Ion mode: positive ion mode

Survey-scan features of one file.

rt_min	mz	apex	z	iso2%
10.58	659.519	5.2e3	-	-
10.58	118.123	3.3e4	1	-
10.58	158.964	3.0e4	-	-
10.58	669.415	2.5e4	1	-
10.58	217.104	2.0e4	-	-
10.58	166.108	1.8e4	-	-
10.58	148.087	1.5e4	-	-
10.58	576.409	1.2e4	-	-
10.58	713.442	1.1e4	-	-
10.58	532.382	1.1e4	-	-
10.58	441.235	9.8e3	-	-
10.58	189.112	8.4e3	-	-
10.58	110.071	8.2e3	-	-
10.58	162.102	6.5e3	-	-
10.58	177.113	6.0e3	-	-
10.58	100.112	5.7e3	-	-
10.58	191.126	5.4e3	-	-
10.59	305.158	3.5e4	-	-
10.59	620.433	9.1e3	-	-
10.59	661.538	6.0e3	1	-
10.59	206.138	5.7e3	-	-
10.59	664.462	5.7e3	-	-
10.59	393.211	1.7e4	-	-
10.59	437.236	1.6e4	-	-
10.59	524.274	1.3e4	-	-
10.59	866.513	9.8e3	-	-
10.59	904.600	7.6e3	-	-
10.59	854.557	6.4e3	-	-
10.60	791.561	2.8e4	-	-
10.60	816.581	2.8e4	1	61
10.60	858.591	2.7e4	1	-
10.60	828.540	2.4e4	1	-
10.60	802.520	2.1e4	1	-
10.60	666.486	1.8e4	-	-
10.60	896.540	1.5e4	-	-
10.60	784.863	1.3e4	-	-
10.60	721.473	1.2e4	-	-
10.60	810.884	1.2e4	-	-
10.60	474.833	3.7e4	-	-
10.60	232.927	3.4e4	-	-
10.60	198.940	3.3e4	-	-
10.60	870.545	2.9e4	-	-
10.60	502.294	2.6e4	-	-
10.60	386.758	2.1e4	-	-
10.60	842.521	2.0e4	-	-
10.60	805.079	1.9e4	-	-
10.60	723.048	1.8e4	-	-
10.60	743.534	1.8e4	-	-
10.60	750.044	1.8e4	-	-
10.60	385.901	1.7e4	-	-
10.60	825.537	1.6e4	-	-
10.60	492.813	1.6e4	-	-
10.60	800.520	1.3e4	1	-
10.60	738.530	1.3e4	-	-
10.60	456.757	1.3e4	-	-
10.60	744.052	1.2e4	-	-
10.60	450.735	1.2e4	-	-
10.60	690.551	1.2e4	-	-
10.60	544.336	1.2e4	-	-
10.60	777.062	1.1e4	-	-
10.60	473.736	1.1e4	-	-
10.60	807.089	1.1e4	-	-
10.60	773.507	1.1e4	-	-
10.60	464.238	9.9e3	-	-
10.60	763.055	9.8e3	-	-
10.60	234.883	9.3e3	-	-
10.60	784.069	9.3e3	-	-
10.60	860.619	9.3e3	-	-
10.60	520.341	8.1e3	-	-
10.60	399.974	8.0e3	-	-
10.60	797.080	7.9e3	-	-
10.60	391.281	7.7e3	-	-
10.61	731.600	3.0e4	-	-
10.61	603.534	2.6e4	1	-
10.61	339.220	2.5e4	-	-
10.61	410.763	2.4e4	-	-
10.61	477.758	2.4e4	-	-
10.61	381.742	2.4e4	2	-
10.61	404.787	2.3e4	2	-
10.61	476.309	2.1e4	-	-
10.61	336.218	2.0e4	-	-
10.61	426.317	2.0e4	-	-
10.61	702.540	2.0e4	-	-
10.61	361.274	1.9e4	-	-
10.61	716.518	1.9e4	-	-
10.61	364.260	1.8e4	-	-
10.61	385.280	1.8e4	-	-
10.61	383.787	1.8e4	-	-
10.61	331.842	1.6e4	-	-
10.61	346.259	1.5e4	-	-
10.61	575.501	1.5e4	1	-
10.61	605.552	1.5e4	-	-
10.61	390.767	1.5e4	-	-
10.61	408.775	1.5e4	-	-
10.61	373.270	1.5e4	-	-
10.61	422.227	1.4e4	-	-
10.61	627.529	1.4e4	1	-
10.61	773.064	1.3e4	-	-
10.61	700.519	1.3e4	-	-
10.61	772.062	1.3e4	-	-
10.61	416.782	1.3e4	-	-
10.61	380.771	1.3e4	-	-
10.61	800.636	1.2e4	-	-
10.61	717.580	1.2e4	-	-
10.61	822.642	1.2e4	-	-
10.61	384.788	1.2e4	-	-
10.61	406.791	1.2e4	2	-
10.61	601.516	1.1e4	-	-
10.61	218.911	1.1e4	-	-
10.61	476.744	1.0e4	-	-
10.61	548.401	9.8e3	-	-
10.61	293.178	9.2e3	-	-
10.61	159.946	9.2e3	-	-
10.61	868.521	8.8e3	-	-
10.61	464.349	8.8e3	-	-
10.61	450.297	8.8e3	-	-
10.61	502.494	8.6e3	-	-
10.61	625.517	8.4e3	-	-
10.61	437.783	8.2e3	-	-
10.61	489.234	7.1e3	-	-
10.61	475.219	6.9e3	-	-
10.61	404.290	6.9e3	-	-
10.61	599.500	6.6e3	-	-
10.61	424.269	6.1e3	-	-
10.61	247.891	2.9e4	-	-
10.61	577.518	2.8e4	-	-
10.61	405.791	2.1e4	-	-
10.61	394.750	1.6e4	-	-
10.61	294.838	1.3e4	-	-
10.61	421.223	1.3e4	-	-
10.61	605.546	1.1e4	-	-
10.61	490.813	9.6e3	-	-
10.61	423.774	9.4e3	-	-
10.61	379.752	8.8e3	-	-
10.61	370.245	8.2e3	-	-
10.61	335.166	7.5e3	-	-
10.61	414.794	7.4e3	-	-
10.61	523.207	7.1e3	-	-
10.61	549.483	6.4e3	-	-
10.61	327.209	6.3e3	-	-
10.61	284.920	5.1e3	-	-
10.62	271.916	3.4e4	-	-
10.62	100.957	2.0e4	-	-
10.62	407.755	1.7e4	-	-
10.62	299.887	1.5e4	-	-
10.62	143.980	1.4e4	-	-
10.62	378.753	1.3e4	-	-
10.62	481.231	1.0e4	-	-
10.62	395.757	1.0e4	-	-
10.62	223.987	9.6e3	-	-
10.62	494.238	9.6e3	-	-
10.62	378.264	7.7e3	-	-
10.62	173.929	7.2e3	-	-
10.62	124.956	1.9e4	-	-
10.62	953.424	1.8e4	-	-
10.62	167.986	1.1e4	-	-
10.62	108.961	5.9e3	-	-
10.63	943.401	2.7e4	-	-
10.63	112.978	2.2e4	-	-
10.63	945.397	2.1e4	-	-
10.63	163.990	2.1e4	-	-
10.63	182.961	1.3e4	-	-
10.63	126.970	1.2e4	-	-
10.63	969.413	1.2e4	-	-
10.63	303.884	9.7e3	-	-
10.63	138.994	9.7e3	-	-
10.63	231.138	7.2e3	-	-
10.63	217.104	6.4e3	-	-
10.63	90.507	2.6e4	-	-
10.63	174.954	2.5e4	1	-
10.63	91.505	1.1e4	-	-
10.63	197.915	9.7e3	-	-
10.63	266.935	6.0e3	-	-
10.63	204.890	4.9e3	-	-
10.63	467.717	4.8e3	-	-
10.64	131.929	3.1e4	-	-
10.64	225.911	2.9e4	-	-
10.64	241.884	2.8e4	-	-
10.64	125.082	1.4e4	-	-
10.64	133.928	1.3e4	-	-
10.64	186.956	1.3e4	-	-
10.64	369.350	1.2e4	-	-
10.64	165.112	1.1e4	-	-
10.64	163.097	1.1e4	-	-
10.64	99.513	9.8e3	-	-
10.64	156.985	9.1e3	-	-
10.64	148.086	8.5e3	-	-
10.64	149.082	7.8e3	-	-
10.64	215.924	7.7e3	-	-
10.64	254.915	6.7e3	-	-
10.64	243.922	6.1e3	-	-
10.64	160.987	5.7e3	-	-
10.64	259.892	5.5e3	-	-
10.64	184.002	2.0e4	-	-
10.64	115.963	1.9e4	-	-
10.64	278.891	1.2e4	-	-
10.64	238.943	9.4e3	-	-
10.64	127.965	8.0e3	-	-
10.64	101.950	6.5e3	-	-
10.64	154.004	5.4e3	-	-
